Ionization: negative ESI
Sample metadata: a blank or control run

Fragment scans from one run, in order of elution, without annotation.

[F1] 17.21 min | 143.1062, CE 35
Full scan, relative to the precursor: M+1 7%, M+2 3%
{"peaks": [[143.1062, 100], [125.0594, 2], [116.0238, 1], [115.0387, 1], [113.0229, 1], [100.0752, 1], [100.0387, 1], [100.0026, 6], [99.9244, 2], [99.0802, 2], [99.0436, 6], [97.0643, 2], [89.0127, 1], [87.0073, 2], [85.0279, 1], [83.0486, 1], [74.0234, 1], [73.0279, 3], [71.0487, 1], [69.0331, 1], [59.0123, 1], [57.0331, 1]]}

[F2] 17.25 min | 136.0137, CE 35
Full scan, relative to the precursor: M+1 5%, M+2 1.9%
{"peaks": [[136.0137, 100], [109.9405, 17], [109.0030, 4], [93.0080, 12], [67.0005, 1], [65.9971, 72], [65.0131, 29]]}

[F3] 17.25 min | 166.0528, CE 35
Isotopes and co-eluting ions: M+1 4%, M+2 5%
{"peaks": [[166.0529, 100], [136.0512, 1], [121.0029, 1], [97.0029, 1], [90.0082, 1], [80.9635, 2], [79.9558, 31], [68.9943, 1], [65.9970, 1]]}

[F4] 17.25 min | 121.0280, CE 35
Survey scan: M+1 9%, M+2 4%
{"peaks": [[121.0281, 100], [94.9916, 36], [94.0285, 7], [93.0331, 9], [79.9559, 1], [76.0381, 1], [66.0333, 1], [65.9971, 14]]}

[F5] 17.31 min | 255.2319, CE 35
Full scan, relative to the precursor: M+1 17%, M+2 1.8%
{"peaks": [[255.2320, 100], [254.9169, 2]]}

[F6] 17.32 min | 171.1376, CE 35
{"peaks": [[171.1376, 100], [153.0907, 5], [145.0132, 1], [145.0024, 2], [144.0188, 11], [142.9639, 3], [130.0857, 2], [128.0779, 1], [127.1113, 6], [127.0751, 10], [125.0956, 2], [111.0797, 5], [109.0640, 1], [100.9868, 2], [99.0801, 2], [96.9586, 5], [89.0128, 2], [86.0228, 1], [83.0484, 1], [73.0279, 1], [65.9971, 1], [59.0121, 2]]}

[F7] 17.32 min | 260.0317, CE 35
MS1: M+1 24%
{"peaks": [[260.0320, 2], [233.0205, 1], [217.0468, 1], [217.0255, 36], [206.0098, 2], [190.0145, 100]]}

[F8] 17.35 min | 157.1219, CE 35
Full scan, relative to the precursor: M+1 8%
{"peaks": [[157.1220, 100], [139.0745, 1], [130.0031, 4], [129.9937, 1], [129.0542, 1], [114.0907, 1], [113.0957, 1], [113.0593, 5], [102.0083, 14], [90.9699, 7], [87.0435, 1], [83.0122, 1], [74.9921, 1], [59.0124, 1]]}

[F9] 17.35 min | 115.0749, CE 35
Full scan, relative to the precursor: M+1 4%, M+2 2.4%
{"peaks": [[115.0749, 100], [98.0231, 3], [97.0394, 1], [97.0278, 2], [89.0130, 1], [87.0551, 1], [83.8837, 1], [76.1020, 1], [74.9924, 4], [74.0231, 2], [73.0392, 1], [73.0279, 1], [72.0440, 2], [71.0488, 18], [71.0124, 3], [62.9351, 1], [59.0124, 4]]}

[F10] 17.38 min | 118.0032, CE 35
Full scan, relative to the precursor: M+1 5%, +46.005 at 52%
{"peaks": [[118.0032, 100], [94.9916, 5], [74.0312, 3], [74.0232, 4], [73.0280, 1], [72.0439, 1], [72.0076, 1], [65.9971, 9], [59.0123, 1]]}

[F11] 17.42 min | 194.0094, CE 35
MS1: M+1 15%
{"peaks": [[194.0094, 100], [176.9268, 2], [168.0290, 1], [167.0086, 1], [166.0141, 5], [164.0113, 2], [154.9582, 1], [151.0130, 2], [149.9937, 4], [142.0032, 2], [140.0113, 1], [128.0112, 1], [124.0135, 2], [124.0024, 4], [123.0184, 1], [118.0034, 1], [114.0087, 1], [102.0083, 27], [96.0074, 1], [90.0083, 1], [65.9971, 64]]}

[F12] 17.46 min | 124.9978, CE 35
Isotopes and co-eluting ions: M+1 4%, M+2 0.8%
{"peaks": [[124.9978, 100], [61.9428, 1]]}

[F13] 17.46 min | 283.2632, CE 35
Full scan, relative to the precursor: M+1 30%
{"peaks": [[283.2631, 100], [256.0363, 3], [229.0252, 1], [221.1525, 1], [190.0142, 1], [142.0309, 1], [135.9428, 1]]}

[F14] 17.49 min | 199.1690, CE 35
{"peaks": [[199.1690, 100], [183.0024, 2], [181.9981, 23], [173.0094, 3], [172.9965, 1], [172.0264, 1], [172.0135, 3], [155.1064, 13], [155.0351, 1], [154.9585, 5], [154.0036, 5], [137.0957, 3], [131.0357, 1], [126.0084, 6], [117.0079, 2], [113.0586, 1], [111.0801, 1], [102.0081, 3], [101.0129, 2], [78.9574, 2], [74.9924, 1], [73.0279, 1]]}

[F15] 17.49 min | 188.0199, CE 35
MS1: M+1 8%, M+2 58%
{"peaks": [[166.1256, 3], [161.0092, 49], [160.0255, 5], [160.0139, 22], [148.9604, 13], [145.0140, 10], [144.0187, 4], [139.9364, 6], [126.0992, 4], [125.0959, 4], [118.0032, 100], [117.0272, 3], [117.0195, 5], [117.0080, 7], [92.0992, 3], [90.0081, 7], [74.9923, 4], [65.9970, 19], [65.0131, 21], [59.0123, 3]]}

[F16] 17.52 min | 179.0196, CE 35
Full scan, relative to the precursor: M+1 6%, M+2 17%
{"peaks": [[179.0217, 8], [161.9937, 3], [161.0442, 4], [152.0088, 5], [137.0174, 1], [136.9981, 1], [136.0137, 52], [126.0084, 2], [125.0227, 1], [110.0061, 1], [109.0028, 79], [108.0188, 18], [101.0228, 1], [93.0080, 6], [87.0073, 5], [67.0004, 1], [65.9971, 56], [65.0131, 100], [64.0052, 1]]}

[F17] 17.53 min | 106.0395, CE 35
{"peaks": [[106.0395, 100], [99.9984, 1], [95.0191, 1], [90.9286, 1], [78.9843, 2], [65.9971, 1], [65.0131, 17], [64.0178, 8], [63.9608, 1], [61.9013, 1], [60.0801, 1]]}

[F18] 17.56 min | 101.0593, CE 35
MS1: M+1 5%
{"peaks": [[101.0593, 100], [99.0413, 2], [73.9948, 1], [73.0391, 1], [73.0282, 3], [72.9915, 1], [61.9868, 1], [60.9917, 28], [60.0076, 2], [59.0127, 1], [58.0282, 2], [57.0331, 1], [56.9944, 15]]}

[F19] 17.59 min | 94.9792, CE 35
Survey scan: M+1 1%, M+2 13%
{"peaks": [[94.9792, 68], [77.9680, 1], [76.9686, 100], [58.9705, 1]]}

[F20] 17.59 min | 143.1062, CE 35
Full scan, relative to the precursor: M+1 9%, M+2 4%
{"peaks": [[143.1062, 100], [125.0594, 3], [116.0239, 1], [115.0386, 1], [113.0229, 1], [100.0749, 1], [100.0387, 1], [100.0025, 6], [99.9242, 3], [99.0800, 3], [99.0437, 6], [97.0642, 1], [89.0129, 1], [87.0073, 2], [85.0277, 1], [83.0488, 1], [76.9898, 1], [73.0280, 3], [71.0486, 1], [71.0123, 1], [59.0122, 1], [57.0332, 1]]}

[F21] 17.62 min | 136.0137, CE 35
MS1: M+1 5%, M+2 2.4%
{"peaks": [[136.0137, 100], [109.9405, 17], [109.0029, 4], [93.0079, 13], [67.0003, 1], [65.9971, 72], [65.0131, 28]]}

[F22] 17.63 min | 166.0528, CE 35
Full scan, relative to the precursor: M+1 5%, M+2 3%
{"peaks": [[166.0529, 100], [150.0077, 1], [97.0026, 1], [90.0083, 2], [80.9636, 3], [79.9558, 30], [68.9943, 1]]}

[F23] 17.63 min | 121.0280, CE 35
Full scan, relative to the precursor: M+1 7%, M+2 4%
{"peaks": [[121.0281, 100], [94.9916, 39], [94.0284, 8], [93.0332, 8], [79.9558, 1], [76.0379, 1], [71.0320, 1], [66.0333, 2], [65.9971, 14]]}

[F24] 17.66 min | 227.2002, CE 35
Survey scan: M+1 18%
{"peaks": [[227.2005, 100], [201.0042, 5], [200.0073, 2], [199.0247, 2], [198.0169, 2], [184.0258, 3], [183.1021, 1], [183.0294, 3], [172.9967, 2], [172.0136, 3], [157.9983, 3], [156.0303, 4], [156.0188, 1], [140.0081, 1], [139.1112, 1], [137.9395, 1], [128.9385, 2], [118.0034, 2], [113.0223, 1], [102.0082, 2], [73.0278, 2], [57.0330, 2]]}

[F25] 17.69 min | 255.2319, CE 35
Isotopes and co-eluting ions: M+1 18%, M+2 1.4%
{"peaks": [[255.2320, 100], [236.9069, 1]]}

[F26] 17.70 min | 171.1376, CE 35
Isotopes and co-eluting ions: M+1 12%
{"peaks": [[171.1376, 100], [156.0062, 1], [153.0904, 4], [145.0131, 1], [145.0033, 2], [144.0188, 10], [142.9637, 2], [130.0859, 2], [127.1114, 7], [127.0750, 12], [116.0238, 1], [111.0803, 4], [109.0642, 1], [100.9862, 1], [99.0797, 1], [96.9585, 4], [89.0131, 1], [86.0233, 1], [83.0487, 2], [74.0229, 1], [65.9969, 2], [59.0122, 2]]}

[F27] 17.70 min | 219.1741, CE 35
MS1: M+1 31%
{"peaks": [[219.1743, 100], [201.9879, 6], [200.9016, 1], [193.0253, 2], [176.0089, 4], [164.0091, 1], [157.9981, 2], [149.9815, 3], [148.9975, 8], [148.0132, 1], [136.9975, 2], [136.0139, 4], [124.9975, 2], [121.0034, 1], [109.0025, 1], [106.0034, 3], [94.9912, 1], [90.0079, 1], [78.9574, 1], [77.0125, 1], [65.9970, 4], [65.0129, 2]]}

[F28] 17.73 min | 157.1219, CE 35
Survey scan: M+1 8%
{"peaks": [[157.1219, 100], [139.1113, 1], [139.0746, 1], [130.0034, 3], [129.0543, 1], [113.0957, 2], [113.0593, 4], [102.0083, 11], [90.9699, 7], [83.0122, 1]]}

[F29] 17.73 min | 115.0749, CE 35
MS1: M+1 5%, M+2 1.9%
{"peaks": [[115.0749, 100], [98.0233, 3], [97.0388, 1], [97.0279, 2], [89.0127, 1], [87.0549, 1], [74.9923, 4], [74.0231, 3], [73.0391, 1], [73.0279, 1], [72.0439, 3], [71.0487, 20], [71.0122, 3], [59.0124, 4], [52.0508, 1]]}

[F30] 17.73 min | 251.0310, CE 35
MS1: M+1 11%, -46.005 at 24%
{"peaks": [[251.0314, 11], [232.9359, 11], [214.9254, 33], [208.0259, 6], [207.0411, 2], [206.0095, 39], [205.9895, 1], [190.0136, 1], [181.0324, 1], [181.0069, 4], [180.0301, 100], [180.0040, 3], [179.0226, 2], [167.0559, 1], [165.0194, 5], [154.9581, 1], [153.0191, 9], [126.0082, 2]]}

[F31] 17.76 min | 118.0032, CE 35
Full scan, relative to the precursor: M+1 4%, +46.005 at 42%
{"peaks": [[118.0032, 100], [100.0105, 1], [94.9917, 5], [81.8731, 1], [75.0075, 1], [74.0313, 3], [74.0232, 3], [73.0279, 3], [72.0075, 2], [65.9971, 9], [59.0126, 1]]}

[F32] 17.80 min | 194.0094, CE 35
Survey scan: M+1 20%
{"peaks": [[194.0093, 100], [176.9277, 2], [176.8926, 1], [168.0304, 1], [167.0079, 1], [166.0143, 5], [164.0112, 2], [154.9583, 2], [152.0107, 1], [151.0132, 2], [149.9931, 4], [142.0030, 2], [140.0114, 2], [124.0134, 3], [124.0023, 3], [123.0184, 1], [118.0030, 1], [102.0083, 22], [96.0077, 1], [90.0082, 1], [65.9971, 50], [52.9742, 1]]}

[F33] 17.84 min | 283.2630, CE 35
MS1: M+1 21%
{"peaks": [[283.2632, 100], [256.0373, 2], [190.0145, 1], [166.0531, 1], [135.9439, 1], [109.9407, 1]]}

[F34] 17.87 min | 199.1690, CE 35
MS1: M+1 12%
{"peaks": [[199.1689, 100], [183.0016, 1], [181.9982, 17], [181.1564, 1], [173.0093, 2], [172.0133, 2], [171.0050, 1], [155.1062, 12], [154.9579, 3], [154.0032, 5], [145.0142, 1], [137.0960, 2], [126.0083, 4], [117.0078, 2], [113.0589, 1], [111.0804, 1], [102.0084, 2], [90.0401, 1], [83.0486, 1], [78.9575, 1], [73.0279, 1], [57.0329, 1]]}

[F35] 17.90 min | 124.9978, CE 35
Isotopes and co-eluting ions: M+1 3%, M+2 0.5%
{"peaks": [[124.9978, 100], [102.1125, 1], [81.0077, 1], [69.0329, 1], [67.0689, 1]]}

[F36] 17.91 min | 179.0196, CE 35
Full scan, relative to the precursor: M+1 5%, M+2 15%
{"peaks": [[179.0222, 6], [161.9928, 4], [161.0443, 4], [160.9088, 1], [152.0088, 5], [137.0171, 1], [136.0137, 52], [126.0083, 2], [125.0230, 1], [110.0060, 1], [109.0028, 80], [108.0188, 18], [93.0080, 5], [87.0073, 5], [67.0004, 1], [65.9970, 54], [65.0130, 100]]}

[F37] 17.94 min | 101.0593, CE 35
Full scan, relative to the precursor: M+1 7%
{"peaks": [[101.0593, 100], [99.0411, 1], [77.9473, 1], [76.0600, 1], [73.9948, 1], [73.0281, 3], [60.9917, 29], [60.0075, 1], [59.0122, 1], [58.0283, 2], [57.0330, 1], [56.9944, 13]]}

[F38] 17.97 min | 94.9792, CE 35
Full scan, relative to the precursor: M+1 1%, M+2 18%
{"peaks": [[94.9792, 69], [77.9680, 1], [76.9686, 100]]}

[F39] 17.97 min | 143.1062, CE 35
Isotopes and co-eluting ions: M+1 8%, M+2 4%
{"peaks": [[143.1062, 100], [125.0591, 2], [115.0382, 1], [113.0231, 1], [100.0753, 1], [100.0025, 6], [99.9244, 2], [99.0800, 2], [99.0437, 5], [97.0642, 1], [89.0128, 1], [87.0072, 2], [83.0486, 1], [76.9899, 1], [73.0281, 3], [71.0486, 1], [71.0122, 1], [69.0331, 1], [59.0124, 1], [57.0330, 1]]}

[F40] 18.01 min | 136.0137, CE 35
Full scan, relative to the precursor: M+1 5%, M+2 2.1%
{"peaks": [[136.0137, 100], [109.9405, 15], [109.0029, 3], [93.0080, 12], [67.0005, 2], [65.9971, 71], [65.0131, 27]]}

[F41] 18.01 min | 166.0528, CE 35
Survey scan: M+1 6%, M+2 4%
{"peaks": [[166.0529, 100], [150.0081, 1], [140.0086, 1], [136.0513, 1], [97.0029, 1], [90.0082, 1], [80.9637, 2], [79.9558, 31], [68.9942, 1]]}

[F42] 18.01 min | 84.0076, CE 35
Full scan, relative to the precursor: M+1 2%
{"peaks": [[84.0074, 100], [70.8233, 36], [61.2375, 33], [54.5872, 30]]}

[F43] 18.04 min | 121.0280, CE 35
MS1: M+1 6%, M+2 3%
{"peaks": [[121.0281, 100], [106.0411, 1], [94.9916, 45], [94.0284, 8], [93.0331, 10], [82.0159, 1], [79.9557, 1], [76.0381, 1], [66.0334, 2], [65.9971, 12], [65.0129, 1]]}

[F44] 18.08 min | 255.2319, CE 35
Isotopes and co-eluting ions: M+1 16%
{"peaks": [[255.2320, 100], [236.9078, 1]]}

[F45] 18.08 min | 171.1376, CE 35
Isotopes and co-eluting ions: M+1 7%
{"peaks": [[171.1376, 100], [153.0906, 3], [145.0139, 2], [145.0023, 2], [144.0186, 10], [142.9641, 2], [130.0858, 1], [130.0394, 1], [127.1112, 5], [127.0750, 9], [125.0956, 1], [116.0236, 1], [111.0800, 4], [109.0638, 1], [101.0130, 1], [100.9866, 2], [96.9587, 4], [89.0129, 2], [83.0482, 1], [71.0484, 1], [65.9969, 1], [59.0122, 2]]}

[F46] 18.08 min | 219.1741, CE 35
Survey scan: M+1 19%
{"peaks": [[219.1742, 100], [201.9878, 6], [200.9010, 1], [193.0260, 1], [191.0176, 1], [176.9929, 1], [176.0087, 4], [164.0085, 1], [157.9980, 1], [157.0042, 1], [149.9816, 2], [148.9977, 7], [148.0140, 1], [136.9974, 1], [136.0136, 2], [124.9976, 2], [121.0024, 1], [106.0030, 2], [78.9575, 1], [65.9970, 3], [65.0130, 1]]}

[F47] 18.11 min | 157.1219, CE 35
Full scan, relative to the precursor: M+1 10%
{"peaks": [[157.1220, 100], [139.0748, 1], [130.0396, 1], [130.0033, 3], [113.0960, 1], [113.0592, 5], [102.0083, 11], [90.9700, 6], [83.0123, 1], [74.9921, 1], [65.0128, 1]]}

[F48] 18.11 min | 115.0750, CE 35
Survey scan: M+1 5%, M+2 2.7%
{"peaks": [[115.0749, 100], [104.0269, 1], [100.9109, 1], [98.0231, 2], [97.0393, 1], [97.0280, 2], [89.0130, 1], [87.0550, 1], [74.9925, 4], [74.0232, 3], [73.0281, 1], [72.0439, 3], [71.0487, 19], [71.0123, 3], [67.0667, 1], [59.0125, 5]]}

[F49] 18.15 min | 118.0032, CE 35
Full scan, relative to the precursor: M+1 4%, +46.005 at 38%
{"peaks": [[118.0032, 100], [94.9915, 6], [78.9571, 1], [74.0313, 3], [74.0233, 4], [73.0279, 2], [72.0077, 1], [71.0122, 1], [65.9971, 8], [59.0124, 1]]}

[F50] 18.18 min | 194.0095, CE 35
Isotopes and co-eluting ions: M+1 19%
{"peaks": [[194.0093, 100], [176.9413, 1], [176.9278, 3], [167.0082, 2], [166.0145, 6], [164.0114, 3], [154.9581, 3], [151.0128, 1], [149.9935, 5], [142.0028, 2], [140.0108, 2], [139.1187, 1], [124.0136, 3], [124.0025, 4], [123.1331, 1], [123.0178, 2], [108.0185, 1], [102.0083, 20], [96.0079, 1], [90.0080, 2], [65.9971, 44]]}

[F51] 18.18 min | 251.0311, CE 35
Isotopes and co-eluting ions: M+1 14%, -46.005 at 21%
{"peaks": [[251.0314, 13], [232.9363, 11], [232.9152, 1], [215.9256, 2], [214.9254, 43], [208.0257, 7], [207.0410, 2], [206.0095, 44], [181.0332, 1], [181.0071, 3], [180.0302, 100], [180.0040, 3], [179.0222, 2], [165.0194, 6], [154.9585, 1], [153.0189, 10], [126.0083, 2], [109.0027, 1]]}

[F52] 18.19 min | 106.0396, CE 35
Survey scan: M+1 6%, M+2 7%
{"peaks": [[106.0396, 100], [78.9845, 2], [65.0130, 16], [64.0177, 7], [64.0052, 2]]}

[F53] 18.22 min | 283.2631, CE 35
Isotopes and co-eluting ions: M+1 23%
{"peaks": [[283.2631, 100], [256.0377, 3], [239.2012, 1], [224.0200, 1], [206.0096, 1], [190.0154, 1], [166.0529, 1], [153.0198, 1], [135.9431, 1], [109.9407, 1]]}

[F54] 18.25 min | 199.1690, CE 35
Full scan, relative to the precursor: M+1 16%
{"peaks": [[199.1690, 100], [183.0016, 1], [181.9982, 17], [173.0095, 1], [172.0136, 2], [157.0151, 1], [156.0300, 1], [155.1431, 1], [155.1065, 10], [155.0343, 1], [154.9584, 4], [154.0035, 5], [137.0952, 1], [131.0347, 2], [126.0082, 4], [117.0078, 1], [111.0797, 2], [102.0077, 1], [101.0129, 2], [78.9575, 2], [73.0278, 2], [65.9969, 1]]}

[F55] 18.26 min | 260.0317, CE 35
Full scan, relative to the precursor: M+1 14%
{"peaks": [[260.0316, 3], [232.0373, 1], [217.0255, 41], [206.0091, 3], [190.0145, 100], [164.0107, 1]]}

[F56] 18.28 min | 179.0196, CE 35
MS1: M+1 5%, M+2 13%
{"peaks": [[179.0215, 6], [161.9928, 4], [161.0443, 5], [152.0086, 6], [136.9975, 2], [136.0137, 52], [110.0062, 1], [109.0028, 78], [108.0188, 18], [99.0073, 1], [94.9918, 2], [93.0081, 4], [87.0074, 5], [71.0122, 1], [65.9970, 56], [65.0130, 100]]}

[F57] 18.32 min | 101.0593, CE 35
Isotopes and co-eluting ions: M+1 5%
{"peaks": [[101.0593, 100], [99.0413, 2], [73.9949, 1], [73.0281, 4], [72.9916, 1], [60.9917, 25], [60.0075, 1], [59.0124, 1], [58.0283, 2], [57.0331, 1], [56.9944, 12]]}

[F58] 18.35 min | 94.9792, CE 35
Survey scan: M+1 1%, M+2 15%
{"peaks": [[94.9792, 73], [77.9681, 1], [76.9686, 100], [58.9704, 1]]}

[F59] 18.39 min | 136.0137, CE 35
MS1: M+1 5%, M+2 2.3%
{"peaks": [[136.0137, 100], [109.9405, 16], [109.0030, 5], [94.0119, 1], [93.0079, 12], [67.0003, 1], [65.9970, 72], [65.0130, 27]]}

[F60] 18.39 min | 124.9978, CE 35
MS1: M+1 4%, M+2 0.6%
{"peaks": [[124.9978, 100], [122.1407, 1], [81.0079, 1]]}
